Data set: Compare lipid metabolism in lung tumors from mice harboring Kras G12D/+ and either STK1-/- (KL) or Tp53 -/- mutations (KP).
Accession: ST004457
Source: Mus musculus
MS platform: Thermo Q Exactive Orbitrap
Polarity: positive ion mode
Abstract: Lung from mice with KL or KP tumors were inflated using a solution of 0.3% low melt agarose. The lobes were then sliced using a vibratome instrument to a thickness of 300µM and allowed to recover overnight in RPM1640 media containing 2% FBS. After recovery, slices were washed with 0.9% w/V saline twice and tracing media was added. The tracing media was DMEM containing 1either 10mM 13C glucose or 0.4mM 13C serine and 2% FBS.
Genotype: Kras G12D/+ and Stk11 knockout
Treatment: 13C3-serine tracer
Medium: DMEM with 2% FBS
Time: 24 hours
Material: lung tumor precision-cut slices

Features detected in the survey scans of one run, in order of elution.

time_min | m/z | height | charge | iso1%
12.53 | 746.595 | 4.7e6 | - | -
12.53 | 778.626 | 3.4e6 | - | -
12.53 | 1498.204 | 1.4e6 | - | -
12.53 | 754.536 | 9.1e5 | - | -
12.53 | 1502.154 | 8.9e5 | 1 | 99
12.53 | 653.550 | 8.2e5 | - | -
12.53 | 1447.130 | 8.0e5 | - | -
12.54 | 813.770 | 4.5e6 | 1 | 54
12.54 | 719.545 | 2.3e6 | - | -
12.54 | 765.562 | 1.4e6 | - | -
12.54 | 1515.197 | 1.1e6 | - | -
12.54 | 1513.189 | 1.1e6 | - | -
12.55 | 684.203 | 6.8e6 | 1 | 57
12.55 | 1464.174 | 3.3e6 | 1 | 117
12.55 | 1422.125 | 2.6e6 | 1 | 79
12.55 | 778.575 | 2.3e6 | 1 | 57
12.55 | 948.792 | 1.5e6 | - | -
12.55 | 1494.186 | 1.5e6 | - | -
12.55 | 1470.088 | 1.1e6 | 1 | 88
12.55 | 713.515 | 1.1e6 | - | -
12.55 | 1580.201 | 9.4e5 | - | -
12.55 | 863.825 | 5.9e5 | - | -
12.56 | 1513.141 | 2.2e6 | - | -
12.56 | 1437.108 | 1.6e6 | 1 | 61
12.56 | 1496.103 | 1.3e6 | 1 | 85
12.56 | 1420.110 | 1.2e6 | 1 | 78
12.56 | 692.559 | 1.1e6 | - | -
12.56 | 808.621 | 1.0e6 | - | -
12.56 | 1539.206 | 1.0e6 | - | -
12.56 | 856.815 | 1.0e6 | - | -
12.57 | 561.524 | 2.3e6 | 1 | 32
12.57 | 1404.079 | 1.9e6 | 1 | 99
12.57 | 1514.193 | 1.7e6 | - | -
12.57 | 1462.160 | 1.3e6 | 1 | 99
12.57 | 1521.109 | 1.2e6 | - | -
12.57 | 886.632 | 1.0e6 | 1 | 75
12.57 | 852.801 | 9.5e5 | 1 | 62
12.57 | 570.509 | 8.6e5 | - | -
12.57 | 674.513 | 7.0e5 | - | -
12.57 | 576.507 | 5.9e5 | - | -
12.58 | 1472.142 | 2.9e6 | 1 | 60
12.58 | 661.613 | 1.4e6 | - | -
12.58 | 1446.125 | 9.5e5 | - | -
12.58 | 850.653 | 6.8e5 | - | -
12.58 | 1031.882 | 5.9e5 | - | -
12.58 | 797.652 | 6.1e6 | 1 | 56
12.58 | 755.567 | 3.9e6 | 1 | 17
12.58 | 855.811 | 2.0e6 | - | -
12.58 | 1436.105 | 1.5e6 | - | -
12.58 | 611.540 | 1.4e6 | 1 | 52
12.58 | 535.472 | 1.3e6 | - | -
12.58 | 802.574 | 1.2e6 | 1 | 61
12.58 | 828.641 | 1.0e6 | - | -
12.58 | 598.491 | 9.2e5 | - | -
12.58 | 1526.153 | 8.4e5 | - | -
12.58 | 1315.874 | 6.7e5 | - | -
12.58 | 1485.109 | 6.5e5 | - | -
12.58 | 687.628 | 6.0e5 | - | -
12.59 | 1454.096 | 4.0e6 | 1 | 91
12.59 | 1466.186 | 3.1e6 | 1 | 64
12.59 | 575.541 | 3.1e6 | 1 | 47
12.59 | 1499.164 | 1.6e6 | - | -
12.59 | 1581.204 | 1.2e6 | - | -
12.59 | 1490.187 | 1.1e6 | 1 | 92
12.59 | 1448.142 | 1.0e6 | 1 | 90
12.59 | 1191.810 | 9.4e5 | - | -
12.59 | 772.696 | 9.0e5 | - | -
12.59 | 884.767 | 6.3e5 | - | -
12.60 | 540.503 | 5.4e6 | 1 | 39
12.60 | 756.634 | 3.5e6 | 1 | 48
12.60 | 1512.135 | 1.9e6 | - | -
12.60 | 690.618 | 1.5e6 | - | -
12.60 | 978.848 | 1.1e6 | - | -
12.60 | 711.496 | 1.1e6 | - | -
12.60 | 1541.211 | 1.0e6 | - | -
12.60 | 1175.815 | 8.9e5 | - | -
12.61 | 946.786 | 5.2e6 | - | -
12.61 | 689.514 | 2.6e6 | 1 | 53
12.61 | 1313.867 | 1.5e6 | 1 | 62
12.61 | 1564.165 | 1.1e6 | - | -
12.61 | 990.745 | 9.6e5 | - | -
12.61 | 748.640 | 8.0e5 | - | -
12.61 | 666.566 | 7.7e5 | - | -
12.61 | 847.640 | 7.0e5 | - | -
12.61 | 1563.156 | 6.3e5 | - | -
12.62 | 1533.200 | 2.5e6 | - | -
12.62 | 1108.772 | 1.1e6 | - | -
12.62 | 1500.168 | 1.0e6 | - | -
12.62 | 563.540 | 1.0e6 | - | -
12.62 | 911.825 | 9.2e5 | - | -
12.63 | 848.616 | 5.2e6 | 1 | 53
12.63 | 1528.112 | 2.1e6 | 1 | 85
12.63 | 1457.111 | 1.1e6 | 1 | 61
12.63 | 1522.117 | 1.0e6 | - | -
12.63 | 671.503 | 9.3e5 | - | -
12.63 | 613.480 | 9.1e5 | - | -
12.63 | 723.511 | 8.8e5 | - | -
12.63 | 1325.867 | 7.2e5 | - | -
12.63 | 1176.818 | 6.1e5 | - | -
12.63 | 1473.107 | 6.0e5 | - | -
12.64 | 1492.204 | 1.8e6 | 1 | 91
12.64 | 1588.167 | 1.7e6 | 1 | 90
12.64 | 929.836 | 1.5e6 | - | -
12.64 | 607.391 | 1.4e6 | 1 | 63
12.64 | 510.524 | 1.3e6 | - | -
12.64 | 1478.096 | 1.2e6 | 1 | 94
12.64 | 1565.171 | 8.6e5 | - | -
12.64 | 691.622 | 6.9e5 | - | -
12.64 | 629.550 | 6.9e5 | - | -
12.64 | 1624.224 | 6.9e5 | 1 | 118
12.65 | 1342.927 | 5.2e6 | 1 | 100
12.65 | 947.789 | 3.7e6 | - | -
12.65 | 685.435 | 2.2e6 | 1 | 42
12.65 | 1552.112 | 2.0e6 | 1 | 97
12.65 | 1546.120 | 1.1e6 | 1 | 71
12.65 | 910.822 | 9.5e5 | - | -
12.65 | 1608.229 | 8.0e5 | 1 | 82
12.65 | 1544.105 | 6.9e5 | 1 | 87
12.65 | 771.984 | 6.1e5 | - | -
12.65 | 636.543 | 6.1e5 | - | -
12.65 | 779.568 | 3.2e6 | - | -
12.65 | 835.669 | 3.1e6 | 1 | 46
12.65 | 1510.123 | 1.5e6 | 1 | 91
12.65 | 1339.883 | 1.4e6 | 1 | 84
12.65 | 1481.115 | 1.1e6 | - | -
12.65 | 1109.775 | 9.4e5 | - | -
12.65 | 964.780 | 8.9e5 | - | -
12.65 | 979.852 | 8.1e5 | - | -
12.65 | 1325.902 | 6.5e5 | - | -
12.66 | 524.540 | 4.4e6 | 1 | 32
12.66 | 798.541 | 3.4e6 | 1 | 65
12.66 | 644.524 | 1.5e6 | - | -
12.66 | 936.750 | 1.2e6 | - | -
12.66 | 688.499 | 1.2e6 | - | -
12.66 | 1542.221 | 9.1e5 | 1 | 113
12.66 | 1542.963 | 8.4e5 | 1 | 131
12.66 | 781.619 | 8.3e5 | - | -
12.66 | 1562.151 | 7.6e5 | - | -
12.66 | 1466.148 | 7.4e5 | - | -
12.67 | 647.503 | 2.9e6 | 1 | 36
12.67 | 1536.136 | 1.1e6 | 1 | 86
12.67 | 624.236 | 7.4e5 | - | -
12.68 | 665.514 | 6.3e6 | 1 | 54
12.68 | 615.498 | 4.2e6 | 1 | 51
12.68 | 1482.182 | 3.6e6 | - | -
12.68 | 597.488 | 1.8e6 | 1 | 53
12.68 | 687.496 | 1.7e6 | - | -
12.68 | 1599.213 | 8.3e5 | - | -
12.69 | 1538.152 | 4.1e6 | 1 | 95
12.69 | 1558.214 | 3.4e6 | 1 | 93
12.69 | 1134.788 | 1.7e6 | 1 | 59
12.69 | 1467.155 | 8.7e5 | - | -
12.69 | 1596.193 | 7.4e5 | 1 | 91
12.69 | 1521.231 | 7.3e5 | 1 | 98
12.69 | 736.612 | 6.8e5 | - | -
12.70 | 720.555 | 7.1e6 | 1 | 45
12.70 | 1508.199 | 4.9e6 | 1 | 83
12.70 | 1574.210 | 4.1e6 | 1 | 86
12.70 | 1530.122 | 1.7e6 | - | -
12.70 | 1518.173 | 1.0e6 | - | -
12.70 | 1465.139 | 9.2e5 | - | -
12.70 | 1561.224 | 6.4e5 | - | -
12.71 | 780.581 | 4.2e6 | 1 | 25
12.71 | 1483.187 | 2.5e6 | 1 | 45
12.71 | 1583.219 | 1.4e6 | - | -
12.71 | 1548.250 | 1.2e6 | - | -
12.71 | 700.573 | 8.6e5 | - | -
12.71 | 662.571 | 6.9e5 | - | -
12.72 | 687.629 | 1.9e6 | 1 | 47
12.72 | 1549.197 | 1.7e6 | - | -
12.72 | 876.669 | 1.3e6 | 1 | 64
12.72 | 1496.162 | 6.3e6 | 1 | 83
12.72 | 800.557 | 2.3e6 | 1 | 48
12.72 | 1534.215 | 1.5e6 | 1 | 55
12.72 | 764.522 | 1.1e6 | - | -
12.72 | 782.650 | 8.2e5 | - | -
12.72 | 1562.210 | 6.3e5 | - | -
12.73 | 862.632 | 5.8e6 | 1 | 56
12.73 | 591.498 | 3.3e6 | 1 | 45
12.73 | 1504.110 | 3.0e6 | 1 | 126
12.73 | 802.574 | 2.8e6 | - | -
12.73 | 1541.171 | 2.0e6 | - | -
12.73 | 611.540 | 1.6e6 | 1 | 47
12.73 | 1531.129 | 1.1e6 | - | -
12.73 | 937.753 | 9.6e5 | - | -
12.73 | 830.683 | 7.0e5 | - | -
12.73 | 816.587 | 7.0e5 | - | -
12.74 | 774.541 | 4.2e6 | 1 | 54
12.74 | 755.568 | 3.2e6 | - | -
12.74 | 1490.152 | 1.5e6 | 1 | 96
12.74 | 1582.216 | 1.5e6 | - | -
12.74 | 620.525 | 1.0e6 | - | -
12.74 | 1031.882 | 7.2e5 | - | -
12.75 | 555.477 | 2.9e6 | 1 | 32
12.75 | 790.609 | 2.0e6 | 1 | 73
12.75 | 1480.110 | 1.1e6 | - | -
12.75 | 715.529 | 9.1e5 | - | -
12.75 | 838.691 | 8.6e5 | - | -
12.75 | 1538.204 | 8.1e5 | - | -
12.76 | 623.503 | 4.0e6 | 1 | 46
